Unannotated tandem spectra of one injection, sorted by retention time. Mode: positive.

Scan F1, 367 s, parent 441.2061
over 70%: m/z 374.1021
30 to 70%: m/z 342.1168, 373.1304, 376.0994, 416.1893
10 to 30%: m/z 313.0876, 325.1294, 344.1252, 359.1526, 360.1181, 372.0870, 375.1068, 383.1263, 398.1791

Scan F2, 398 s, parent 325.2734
over 70%: m/z 325.2717
10 to 30%: m/z 215.8887, 233.9003
up to 10%: m/z 128.9626, 192.8749, 210.8800, 217.8816, 220.8738

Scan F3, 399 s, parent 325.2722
over 70%: m/z 325.2721
10 to 30%: m/z 115.9660
up to 10%: m/z 95.0865, 116.9719, 215.8873, 243.8864, 261.8981

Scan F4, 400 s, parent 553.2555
over 70%: m/z 553.2574
30 to 70%: m/z 550.6281
10 to 30%: m/z 551.6333
up to 10%: m/z 184.8876, 419.1831, 420.1839

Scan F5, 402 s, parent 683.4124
over 70%: m/z 683.4119
10 to 30%: m/z 341.2672
up to 10%: m/z 365.1342, 666.6381

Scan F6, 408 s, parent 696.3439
over 70%: m/z 659.2871
10 to 30%: m/z 581.2435, 637.3054, 660.2920
up to 10%: m/z 337.0234, 393.0899, 525.1797, 582.2488, 583.2510, 638.3108, 639.3109, 677.2980

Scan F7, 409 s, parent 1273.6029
over 70%: m/z 637.3058
30 to 70%: m/z 581.2414, 638.3043
10 to 30%: m/z 582.2477, 659.2906
up to 10%: m/z 525.1849, 583.2587, 639.3049

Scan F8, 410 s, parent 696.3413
over 70%: m/z 659.2877
10 to 30%: m/z 581.2469, 660.2925
up to 10%: m/z 82.9461, 337.0231, 525.1761, 582.2505, 637.3018, 638.3002, 659.1754, 677.2951

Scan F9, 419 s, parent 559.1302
over 70%: m/z 559.1313
up to 10%: m/z 559.4234

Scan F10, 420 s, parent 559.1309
over 70%: m/z 559.1297
up to 10%: m/z 175.0411, 184.8891, 311.2982

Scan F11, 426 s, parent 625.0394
over 70%: m/z 622.0287
10 to 30%: m/z 540.0059, 623.0316
up to 10%: m/z 331.9555, 393.9727, 413.9776, 415.9744, 455.9898, 475.9938, 477.9900, 541.0104, 558.0157

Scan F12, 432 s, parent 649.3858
over 70%: m/z 613.4072, 649.3864
30 to 70%: m/z 614.4161
10 to 30%: m/z 615.4165
up to 10%: m/z 80.9491, 184.8914, 284.8183, 647.4500

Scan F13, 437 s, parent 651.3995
over 70%: m/z 615.4198, 651.4004
30 to 70%: m/z 616.4277
up to 10%: m/z 203.0526, 613.4045, 615.3234, 617.4351, 648.4578, 649.3833

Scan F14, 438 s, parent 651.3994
over 70%: m/z 615.4231, 651.3991
30 to 70%: m/z 616.4285
up to 10%: m/z 151.0762, 203.0509, 613.4084, 617.4335, 648.4596, 649.3812

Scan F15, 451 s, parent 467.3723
over 70%: m/z 467.3705
up to 10%: m/z 184.8899, 465.2190

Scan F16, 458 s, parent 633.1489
over 70%: m/z 633.1507
up to 10%: m/z 184.8878, 224.0658, 225.0593, 245.1440, 355.0724, 356.0705, 357.0714, 366.2695, 631.4204

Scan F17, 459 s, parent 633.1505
over 70%: m/z 633.1500
up to 10%: m/z 223.0637, 225.0563, 227.0387, 286.0097, 287.0096, 299.0603, 301.0590, 355.0731, 356.0694, 357.0649, 358.0689, 361.0347, 373.1065

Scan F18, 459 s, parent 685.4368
over 70%: m/z 685.4337
up to 10%: m/z 666.6353, 667.6381, 683.4135

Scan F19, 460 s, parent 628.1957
over 70%: m/z 355.0704
30 to 70%: m/z 223.0643, 281.0533, 285.0121, 299.0652, 356.0736
10 to 30%: m/z 73.0472, 225.0463, 267.0003, 286.0103, 357.0684, 359.0275, 371.1003, 625.0330

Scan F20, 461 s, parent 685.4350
over 70%: m/z 685.4343
up to 10%: m/z 184.8910, 252.2740, 264.2679, 282.2802, 327.3005, 666.6372

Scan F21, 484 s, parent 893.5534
over 70%: m/z 539.2424
10 to 30%: m/z 540.2466, 615.2574, 893.5657
up to 10%: m/z 284.8109, 541.2470, 559.5162, 583.2231

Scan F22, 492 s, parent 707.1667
over 70%: m/z 707.1680
10 to 30%: m/z 536.5342
up to 10%: m/z 281.0467, 284.8165, 299.0642, 301.0651, 355.0627, 356.0718, 357.0678, 361.0299, 368.3239, 431.0832, 537.5383, 705.4395

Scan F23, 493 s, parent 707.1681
over 70%: m/z 707.1686
up to 10%: m/z 223.0650, 224.0663, 287.0098, 299.0659, 355.0666, 356.0724, 357.0685, 358.0675, 359.0273, 361.0265, 362.0311, 373.1041, 536.5356

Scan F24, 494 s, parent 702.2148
over 70%: m/z 355.0706
30 to 70%: m/z 223.0644, 299.0622, 357.0681
10 to 30%: m/z 149.0459, 225.0447, 281.0508, 285.0086, 297.0840, 341.0174, 356.0724, 359.0280, 371.1023, 429.0876

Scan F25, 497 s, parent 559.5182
over 70%: m/z 559.5155
10 to 30%: m/z 283.2625
up to 10%: m/z 124.1116, 556.4177, 557.4427

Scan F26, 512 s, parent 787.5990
over 70%: m/z 187.0383
30 to 70%: m/z 787.5972
10 to 30%: m/z 148.0053, 188.0406
up to 10%: m/z 189.0397, 205.0502, 295.1504, 486.2628, 487.2824, 623.5505, 624.5582, 648.4611, 784.1876, 786.0219

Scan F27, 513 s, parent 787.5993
over 70%: m/z 187.0369
30 to 70%: m/z 787.5944
10 to 30%: m/z 148.0041
up to 10%: m/z 188.0395, 205.0491, 284.8145, 486.2687, 487.2651, 504.2741, 623.5447, 624.5533, 785.5101, 785.5778, 786.0150

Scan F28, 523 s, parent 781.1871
over 70%: m/z 781.1869
10 to 30%: m/z 357.0698
up to 10%: m/z 223.0643, 281.0502, 285.0101, 286.0102, 299.0625, 341.0171, 355.0680, 356.0719, 358.0687, 373.0990, 431.0873, 502.2625

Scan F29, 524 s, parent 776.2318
over 70%: m/z 355.0701
30 to 70%: m/z 356.0710
10 to 30%: m/z 223.0640, 267.0006, 281.0485, 285.0092, 299.0622, 300.0634, 341.0194, 357.0669, 359.0288, 371.1033, 429.0908
up to 10%: m/z 430.0916

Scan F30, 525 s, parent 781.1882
over 70%: m/z 781.1867
10 to 30%: m/z 355.0690
up to 10%: m/z 223.0661, 284.8161, 286.0134, 299.0635, 300.0687, 356.0724, 357.0690, 358.0674, 360.0321, 371.1010, 372.1006, 373.0988

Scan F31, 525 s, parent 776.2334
over 70%: m/z 355.0706
30 to 70%: m/z 223.0658, 281.0545, 299.0604, 341.0172, 356.0717, 357.0681, 359.0295, 371.1013, 429.0912
10 to 30%: m/z 225.0450, 267.0007, 297.0793, 300.0634

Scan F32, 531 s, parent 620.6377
over 70%: m/z 540.0059
30 to 70%: m/z 477.9895
10 to 30%: m/z 331.9550, 393.9714, 413.9768, 415.9729, 455.9889, 475.9938, 541.0087, 558.0178
up to 10%: m/z 264.2691, 289.9445, 351.9602, 457.9839

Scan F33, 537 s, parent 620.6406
over 70%: m/z 540.0061
30 to 70%: m/z 477.9903, 558.0165
10 to 30%: m/z 393.9715, 413.9768, 415.9721, 455.9871, 475.9950, 541.0078
up to 10%: m/z 289.9444, 331.9545, 351.9591, 353.9568, 457.9848

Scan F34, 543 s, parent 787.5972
over 70%: m/z 187.0374
30 to 70%: m/z 787.5963
10 to 30%: m/z 623.5501
up to 10%: m/z 148.0043, 157.1228, 188.0428, 205.0481, 284.8157, 488.2756, 624.5559, 710.5599, 784.1833, 785.6162

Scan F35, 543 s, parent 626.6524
over 70%: m/z 623.0323
30 to 70%: m/z 624.0327
10 to 30%: m/z 541.0074
up to 10%: m/z 331.9519, 456.9901, 475.9927, 476.9979, 477.9882, 478.9950, 540.0114, 542.0090, 560.0255, 622.0265, 625.0375

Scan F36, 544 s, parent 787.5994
over 70%: m/z 187.0376
30 to 70%: m/z 787.5992
10 to 30%: m/z 188.0410, 623.5488
up to 10%: m/z 148.0045, 190.9035, 205.0463, 284.8107, 486.2643, 487.2655, 488.2756, 624.5552, 625.5686, 784.1832

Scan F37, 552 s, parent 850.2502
over 70%: m/z 355.0706
30 to 70%: m/z 371.1004
10 to 30%: m/z 223.0634, 281.0521, 285.0121, 299.0625, 341.0167, 356.0710, 357.0712, 359.0314, 429.0900, 445.1209
up to 10%: m/z 372.1044, 430.0884

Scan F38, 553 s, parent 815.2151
over 70%: m/z 355.0699
30 to 70%: m/z 221.0855, 239.0960, 281.0514, 299.0627, 356.0711
10 to 30%: m/z 149.0441, 225.0435, 285.0105, 300.0631, 341.0220, 357.0702, 359.0286, 415.0375

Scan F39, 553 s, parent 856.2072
over 70%: m/z 856.2052
30 to 70%: m/z 357.0693
10 to 30%: m/z 299.0617, 301.0615, 355.0702, 356.0729, 358.0710, 360.0310, 373.0954
up to 10%: m/z 149.0434, 223.0657, 282.0542, 343.0161, 371.0999

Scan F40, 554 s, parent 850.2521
over 70%: m/z 355.0695
30 to 70%: m/z 299.0604, 371.1004
10 to 30%: m/z 149.0452, 223.0656, 225.0440, 281.0508, 341.0194, 356.0731, 357.0684, 359.0291, 361.0336, 372.1023, 429.0881

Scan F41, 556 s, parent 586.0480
over 70%: m/z 558.0144
10 to 30%: m/z 475.9956, 586.0502
up to 10%: m/z 80.9466, 123.0854, 331.9545, 349.9639, 371.9691, 393.9642, 413.9765, 455.9818, 476.9944, 559.0194, 584.5322

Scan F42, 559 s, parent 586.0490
over 70%: m/z 558.0158
10 to 30%: m/z 393.9767, 455.9862, 475.9912, 559.0214, 586.0475
up to 10%: m/z 195.1013, 331.9553, 413.9748, 494.0147, 584.5361

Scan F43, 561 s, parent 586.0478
over 70%: m/z 558.0151
30 to 70%: m/z 586.0435
10 to 30%: m/z 413.9761, 475.9968, 559.0228
up to 10%: m/z 204.9770, 264.2679, 393.9700, 455.9851, 494.0042, 584.5422

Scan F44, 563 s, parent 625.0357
over 70%: m/z 622.0288
10 to 30%: m/z 540.0065, 623.0320
up to 10%: m/z 331.9544, 393.9718, 413.9776, 415.9722, 455.9883, 475.9934, 477.9905, 541.0105, 558.0166

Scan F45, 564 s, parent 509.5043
over 70%: m/z 254.2486, 282.2787
10 to 30%: m/z 253.2650, 255.2523, 271.2747, 281.2990, 283.2867, 299.3036
up to 10%: m/z 189.0905, 226.2150, 245.1587, 310.3102, 506.4702, 509.5020

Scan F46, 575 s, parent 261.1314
over 70%: m/z 261.1299
10 to 30%: m/z 210.8834
up to 10%: m/z 123.0816, 133.9747, 193.8760, 202.8675, 230.8755

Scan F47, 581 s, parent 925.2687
over 70%: m/z 355.0709
30 to 70%: m/z 356.0705, 371.1013, 429.0892, 922.0098
10 to 30%: m/z 223.0652, 281.0504, 341.0203, 357.0683, 359.0274, 372.1014, 373.0993, 445.1254, 923.0109

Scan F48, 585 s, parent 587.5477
over 70%: m/z 587.5483
10 to 30%: m/z 558.0172, 586.0474
up to 10%: m/z 311.1488, 329.9647, 393.9660, 413.9769, 455.9867, 475.9909, 494.0161, 529.3879, 559.0203, 585.4488, 585.5379

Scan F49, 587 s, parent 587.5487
over 70%: m/z 587.5488
10 to 30%: m/z 558.0154
up to 10%: m/z 115.9622, 331.9502, 393.9672, 413.9754, 455.9854, 475.9992, 559.0165, 585.4063, 585.4516, 586.0462

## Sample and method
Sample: a blank or control run
